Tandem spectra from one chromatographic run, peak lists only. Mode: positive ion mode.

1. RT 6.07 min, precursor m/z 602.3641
- MAJOR: 426.250, 426.756
- MINOR: 371.253, 389.264, 400.744, 408.245, 408.744, 409.255, 409.751, 410.750, 417.244, 417.745, 418.252, 418.756, 427.256, 427.756, 440.728, 445.223, 557.175, 575.185, 599.153, 602.369

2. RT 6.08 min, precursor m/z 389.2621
- MAJOR: 145.099, 147.115, 199.146, 213.162, 325.251
- MINOR: 105.068, 107.084, 119.083, 133.099, 148.118, 157.099, 159.115, 161.130, 171.114, 173.131, 185.130, 197.130, 211.145, 307.238, 326.253, 335.235, 353.244

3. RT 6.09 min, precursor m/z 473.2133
- MAJOR: 427.215, 445.226, 463.236
- MINOR: 165.088, 309.251, 359.166, 409.209, 411.247, 413.255, 428.220, 429.227, 433.234, 435.243, 436.222, 436.723, 446.228, 447.240, 464.236, 465.233, 471.309

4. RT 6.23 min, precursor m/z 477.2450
- MAJOR: 395.225, 413.236, 431.244, 432.250, 449.254, 467.269
- MINOR: 135.116, 165.090, 227.175, 257.114, 357.279, 396.234, 401.239, 414.239, 415.279, 416.279, 419.257, 420.253, 433.298, 437.262, 450.260, 468.265

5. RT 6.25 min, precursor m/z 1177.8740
- MAJOR: 357.277, 375.288, 785.594, 786.597
- MINOR: 339.268, 358.280, 359.284, 376.292, 377.297, 393.298, 394.300, 767.583, 768.588, 769.592, 787.601, 788.605

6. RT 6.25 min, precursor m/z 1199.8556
- MAJOR: 415.281, 807.575, 808.579
- MINOR: 416.284, 417.288, 433.291, 434.294, 608.418, 608.920, 609.421, 809.582, 810.584

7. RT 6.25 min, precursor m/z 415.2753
- MAJOR: 413.233, 415.279
- MINOR: 95.084, 105.068, 107.084, 109.098, 119.083, 121.099, 133.099, 135.114, 147.115, 149.129, 161.129, 175.145, 201.161, 215.177, 221.152, 247.168, 357.277, 358.281, 395.224, 396.229

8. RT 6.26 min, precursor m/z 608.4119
- MAJOR: 357.277, 358.281
- MINOR: 215.177, 229.195, 339.266, 359.283, 394.263, 403.268, 403.766, 412.271, 412.774, 421.275, 421.778, 431.246, 449.257, 450.259, 467.267, 590.406, 599.412, 599.919, 600.413, 608.419

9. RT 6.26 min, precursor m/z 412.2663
- MAJOR: 357.277, 358.281
- MINOR: 93.068, 121.100, 135.115, 149.130, 161.130, 175.147, 203.177, 207.137, 215.179, 221.150, 243.208, 247.166, 261.185, 263.202, 275.198, 301.214, 321.253, 339.267, 359.285, 395.225

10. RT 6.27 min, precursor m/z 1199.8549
- MAJOR: 415.281, 807.577, 808.580
- MINOR: 416.284, 417.288, 433.290, 434.295, 608.421, 608.922, 809.580, 810.584

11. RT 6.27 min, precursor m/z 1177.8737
- MAJOR: 357.278, 375.288, 785.594, 786.596
- MINOR: 339.267, 358.282, 359.284, 376.290, 377.289, 393.299, 394.299, 749.580, 767.582, 768.587, 769.589, 787.600, 788.601

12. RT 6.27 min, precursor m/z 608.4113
- MAJOR: 357.277
- MINOR: 321.257, 339.269, 358.280, 359.284, 403.267, 403.770, 412.272, 412.771, 421.280, 422.276, 431.247, 432.247, 449.259, 450.263, 467.266, 590.406, 590.914, 599.416, 599.912, 600.415, 608.418

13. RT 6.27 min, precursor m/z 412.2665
- MAJOR: 357.277, 358.280
- MINOR: 95.084, 107.085, 121.099, 135.114, 149.132, 161.129, 163.144, 175.151, 189.163, 201.163, 215.180, 221.151, 247.165, 261.192, 275.200, 321.253, 339.265, 359.287, 395.226, 397.311

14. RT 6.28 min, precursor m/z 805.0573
- MAJOR: 415.281
- MINOR: 357.276, 358.281, 413.263, 416.284, 417.287, 433.292, 434.294, 599.417, 608.421, 608.922, 609.423, 609.919, 610.424

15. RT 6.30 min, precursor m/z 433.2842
- MAJOR: 357.274, 395.227, 413.233, 431.245
- MINOR: 95.085, 107.084, 109.098, 133.100, 135.118, 147.113, 159.115, 163.146, 175.146, 215.179, 241.190, 247.170, 358.283, 396.228, 411.226, 414.235, 429.228, 430.232

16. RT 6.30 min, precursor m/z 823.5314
- MAJOR: 429.231, 435.248, 447.241, 819.510, 821.523, 823.533
- MINOR: 357.271, 413.263, 415.291, 431.241, 436.251, 448.249, 449.264, 465.249, 467.265, 619.390, 625.368, 625.881, 626.376, 626.889, 627.378, 820.508

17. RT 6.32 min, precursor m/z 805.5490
- MAJOR: 413.265, 414.269
- MINOR: 357.276, 410.257, 410.760, 411.259, 415.279, 416.284, 433.291

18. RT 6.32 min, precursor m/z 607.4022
- MAJOR: 357.277, 410.256, 410.756, 411.259
- MINOR: 321.261, 337.255, 339.263, 355.259, 356.271, 358.280, 373.275, 401.249, 401.758, 402.255, 402.761, 411.761, 412.263, 429.231, 447.242, 448.241, 465.252, 598.413

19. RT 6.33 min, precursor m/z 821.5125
- MAJOR: 429.230, 435.246, 447.240, 819.511, 821.524
- MINOR: 357.270, 397.317, 413.265, 414.265, 430.236, 431.236, 448.249, 449.251, 465.255, 466.255, 467.260, 616.854, 624.368, 625.382, 625.878, 626.382, 805.528

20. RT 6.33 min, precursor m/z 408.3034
- MAJOR: 107.083, 121.100, 133.099, 147.114, 337.250, 338.252, 355.260, 356.262, 357.273
- MINOR: 93.068, 119.085, 123.079, 135.115, 159.116, 171.112, 199.149, 201.161, 203.140, 263.198, 267.208, 319.237, 373.270

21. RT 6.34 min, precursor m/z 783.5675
- MAJOR: 355.261, 357.277, 358.280, 373.272
- MINOR: 167.104, 175.149, 207.134, 215.177, 221.151, 229.195, 243.207, 247.165, 261.184, 321.257, 337.250, 338.256, 339.266, 340.272, 356.265, 359.285, 374.275, 375.283

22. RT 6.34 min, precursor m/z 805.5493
- MAJOR: 413.265, 414.268, 415.280
- MINOR: 357.276, 358.279, 410.257, 411.261, 416.280, 433.290

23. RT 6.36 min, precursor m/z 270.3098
- MAJOR: 186.218, 270.314
- MINOR: 102.126, 131.085, 161.029, 184.205

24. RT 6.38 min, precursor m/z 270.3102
- MAJOR: 186.218, 270.313
- MINOR: 84.957, 102.126, 114.125, 130.999, 132.925, 161.130, 185.214, 187.222

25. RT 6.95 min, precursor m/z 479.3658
- MAJOR: 165.089
- MINOR: 81.068, 95.084, 109.100, 123.116, 135.116, 137.093, 149.093, 151.145, 163.108, 166.090, 175.109, 177.090, 177.125, 189.087, 193.110, 203.106, 203.140, 205.118, 217.123, 231.135, 425.342

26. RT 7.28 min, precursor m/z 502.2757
- MAJOR: 397.239, 415.249, 433.261, 451.272, 452.274
- MINOR: 398.245, 399.243, 401.227, 416.254, 417.253, 434.264, 435.266, 435.303, 441.265, 453.278, 461.256, 469.288, 474.283, 477.285, 479.261, 499.339, 500.339

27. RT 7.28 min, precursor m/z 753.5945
- MAJOR: 359.293, 360.296
- MINOR: 149.130, 163.145, 169.117, 177.161, 181.123, 191.177, 195.135, 205.156, 209.154, 223.168, 231.210, 237.183, 245.225, 249.184, 263.198, 277.213, 323.271, 341.283, 342.284, 361.298

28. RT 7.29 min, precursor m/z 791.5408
- MAJOR: 415.250, 433.262, 451.272, 452.277, 791.551
- MINOR: 95.084, 359.292, 397.244, 416.256, 434.266, 435.265, 453.276, 455.263, 469.283, 576.383, 585.917, 594.408, 621.403, 621.926, 755.531, 756.529, 773.544

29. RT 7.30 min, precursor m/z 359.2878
- MAJOR: 81.069, 93.068, 95.084, 107.084, 109.099, 121.099, 133.099, 135.115, 147.114, 149.130, 163.145
- MINOR: 67.053, 79.054, 91.053, 119.084, 123.116, 150.132, 161.130, 175.145, 189.160, 195.138, 359.292

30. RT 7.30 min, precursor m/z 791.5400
- MAJOR: 415.252, 433.263, 451.272, 791.551
- MINOR: 359.292, 397.254, 416.252, 417.259, 434.264, 435.266, 452.276, 453.275, 455.273, 469.280, 576.387, 576.883, 577.396, 585.384, 612.419, 755.527, 756.530, 773.547

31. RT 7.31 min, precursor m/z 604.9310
- MAJOR: 359.293
- MINOR: 83.083, 95.084, 109.100, 123.114, 151.144, 163.147, 177.163, 195.131, 203.178, 209.153, 223.167, 341.282, 357.277, 360.298, 387.270, 397.237, 415.247, 416.255, 433.256, 451.277, 557.411

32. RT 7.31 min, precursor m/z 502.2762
- MAJOR: 415.251, 433.261, 451.272, 452.277
- MINOR: 349.194, 397.239, 398.244, 416.253, 417.261, 434.265, 435.264, 453.277, 454.272, 457.236, 461.253, 469.290, 499.333, 499.362, 500.370

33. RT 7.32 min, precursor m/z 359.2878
- MAJOR: 81.069, 93.069, 95.084, 107.084, 109.100, 121.099, 133.099, 135.114, 147.115, 149.130, 163.145
- MINOR: 67.052, 83.083, 105.068, 119.084, 123.115, 149.096, 187.146, 189.159, 195.134, 203.177, 359.291

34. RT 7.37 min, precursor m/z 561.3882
- MAJOR: 561.396
- MINOR: 131.085, 324.948, 451.272, 473.200

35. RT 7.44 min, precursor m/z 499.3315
- MAJOR: 413.232, 431.246, 449.258, 499.336
- MINOR: 217.119, 414.235, 415.249, 432.249, 433.259, 450.255, 451.275, 453.245, 479.223, 481.321, 483.357, 497.233, 497.353

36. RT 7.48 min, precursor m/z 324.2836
- MAJOR: 67.053, 79.053, 81.068, 83.085, 91.051, 93.069, 95.084
- MINOR: 62.060, 68.055, 69.069, 77.038, 83.047, 97.063, 105.069, 107.083, 109.100, 119.083, 121.098, 133.100, 135.114, 137.127, 306.274

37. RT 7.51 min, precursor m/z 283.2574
- MAJOR: 67.053, 69.069, 79.053, 81.068, 83.084, 91.052, 93.069, 95.084, 97.063, 97.099, 107.084, 109.099, 121.099, 135.115, 149.131
- MINOR: 77.038, 82.072, 83.048, 105.067, 111.079, 122.103, 125.093

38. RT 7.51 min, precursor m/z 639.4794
- MAJOR: 339.219, 357.229, 358.232, 375.239
- MINOR: 223.200, 321.209, 322.210, 340.222, 341.222, 343.209, 345.237, 359.235, 361.231, 376.244, 377.242, 379.231, 639.486

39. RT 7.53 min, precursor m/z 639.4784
- MAJOR: 339.219, 357.229, 375.240
- MINOR: 195.096, 321.210, 322.213, 340.223, 358.234, 359.238, 366.879, 376.241, 377.249, 639.486

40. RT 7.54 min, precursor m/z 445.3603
- MAJOR: 165.089
- MINOR: 137.095, 166.093, 229.193, 321.210, 339.221, 340.232, 357.225

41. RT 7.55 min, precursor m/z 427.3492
- MAJOR: 165.090, 321.209, 339.218, 357.227
- MINOR: 81.067, 90.977, 110.103, 119.081, 137.094, 167.099, 189.086, 205.120, 322.210, 323.212, 340.227, 375.241

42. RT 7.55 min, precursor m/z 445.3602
- MAJOR: 165.089
- MINOR: 95.083, 137.089, 166.094, 180.048, 191.114, 205.118, 321.204, 339.220

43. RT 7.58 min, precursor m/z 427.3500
- MAJOR: 165.088, 339.217
- MINOR: 81.067, 95.082, 109.102, 137.096, 139.002, 163.069, 166.093, 177.088, 205.119, 321.209, 322.216, 340.222, 357.228, 358.235, 375.235

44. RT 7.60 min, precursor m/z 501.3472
- MAJOR: 501.355
- MINOR: 310.104, 413.235, 414.265, 423.176, 449.261, 451.208, 499.331

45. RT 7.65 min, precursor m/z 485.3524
- MAJOR: 485.358
- MINOR: 209.549, 272.088, 321.274

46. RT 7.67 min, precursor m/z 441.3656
- MAJOR: 95.084, 165.088
- MINOR: 107.084, 109.100, 119.084, 121.100, 123.114, 133.100, 135.114, 147.115, 149.131, 159.114, 161.131, 163.147, 173.128, 175.144, 177.161, 189.162, 203.175, 215.179, 219.171, 229.193

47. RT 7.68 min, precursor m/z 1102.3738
- MAJOR: 644.012
- MINOR: 481.358, 482.366, 485.356, 645.006, 645.086, 790.489

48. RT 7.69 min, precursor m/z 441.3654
- MAJOR: 95.084, 107.084, 109.099, 119.083, 121.099, 133.100, 135.114, 147.114, 149.130, 161.129, 163.145, 165.089, 175.146, 203.176, 229.192
- MINOR: 81.069, 93.068, 123.114, 145.100, 159.114, 177.161, 201.162

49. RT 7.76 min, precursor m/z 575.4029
- MAJOR: 575.411
- MINOR: 236.924

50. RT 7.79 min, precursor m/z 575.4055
- MAJOR: 575.411
- MINOR: 507.219

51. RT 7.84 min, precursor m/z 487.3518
- MAJOR: 395.230, 485.360

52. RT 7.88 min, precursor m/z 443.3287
- MAJOR: 443.334
- MINOR: 149.092, 165.087, 185.132

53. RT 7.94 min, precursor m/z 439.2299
- MAJOR: 319.191, 337.200
- MINOR: 131.001, 165.095, 257.104, 320.190, 338.206, 339.207, 355.220

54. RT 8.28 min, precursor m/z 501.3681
- MAJOR: 305.154, 499.344

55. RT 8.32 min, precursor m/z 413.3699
- MAJOR: 149.094, 189.125
- MINOR: 72.089, 105.068, 150.098, 174.101, 175.110, 177.125, 190.129, 203.141

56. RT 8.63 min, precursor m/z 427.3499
- MAJOR: 165.089
- MINOR: 69.070, 83.084, 105.070, 125.058, 137.055, 137.099, 149.095, 163.110, 166.093, 173.130, 177.086, 189.090, 189.122, 190.099, 191.105, 203.106, 204.106, 205.120, 219.132, 231.131, 412.330

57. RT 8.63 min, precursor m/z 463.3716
- MAJOR: 165.089
- MINOR: 69.070, 83.085, 97.099, 137.131, 149.096, 163.108, 166.093, 177.089, 179.102, 189.088, 189.122, 191.104, 203.111, 203.137, 205.119, 219.135, 231.133, 233.152, 245.151, 427.354, 428.360

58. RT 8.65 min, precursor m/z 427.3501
- MAJOR: 165.089
- MINOR: 69.069, 83.084, 95.085, 97.100, 107.085, 131.085, 135.077, 137.094, 145.098, 149.094, 163.109, 166.092, 175.108, 177.089, 187.110, 189.089, 191.104, 203.104, 203.141, 205.122, 219.135

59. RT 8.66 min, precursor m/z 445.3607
- MAJOR: 165.090
- MINOR: 69.069, 95.083, 107.085, 121.103, 135.080, 149.095, 151.076, 161.095, 163.108, 164.115, 166.089, 177.085, 187.107, 191.105, 192.107, 203.103, 205.121, 219.137, 232.134, 233.148, 427.358

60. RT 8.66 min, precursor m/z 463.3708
- MAJOR: 165.089
- MINOR: 69.069, 81.069, 83.084, 97.100, 121.099, 137.096, 149.092, 163.108, 166.093, 175.110, 177.089, 191.105, 203.104, 204.108, 205.120, 206.122, 217.120, 219.134, 231.135, 232.138, 427.354

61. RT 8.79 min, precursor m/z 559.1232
- MAJOR: 559.131
- MINOR: 73.047, 184.888, 225.042, 244.841, 285.008, 287.012, 301.054, 307.847, 357.066

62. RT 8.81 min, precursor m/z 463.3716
- MAJOR: 165.088
- MINOR: 81.067, 97.100, 109.067, 137.095, 149.093, 161.127, 163.111, 166.090, 177.090, 187.113, 189.128, 199.107, 203.106, 204.107, 205.121, 217.123, 219.135, 231.137, 245.191, 427.355, 446.377

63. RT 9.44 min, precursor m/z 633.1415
- MAJOR: 223.060, 224.063, 281.049, 301.061, 355.068, 356.064, 357.068
- MINOR: 167.051, 181.076, 302.079, 343.007

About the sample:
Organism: Homo sapiens
Acquired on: maXis
Clinical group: ulcerative colitis
Material: feces
Title: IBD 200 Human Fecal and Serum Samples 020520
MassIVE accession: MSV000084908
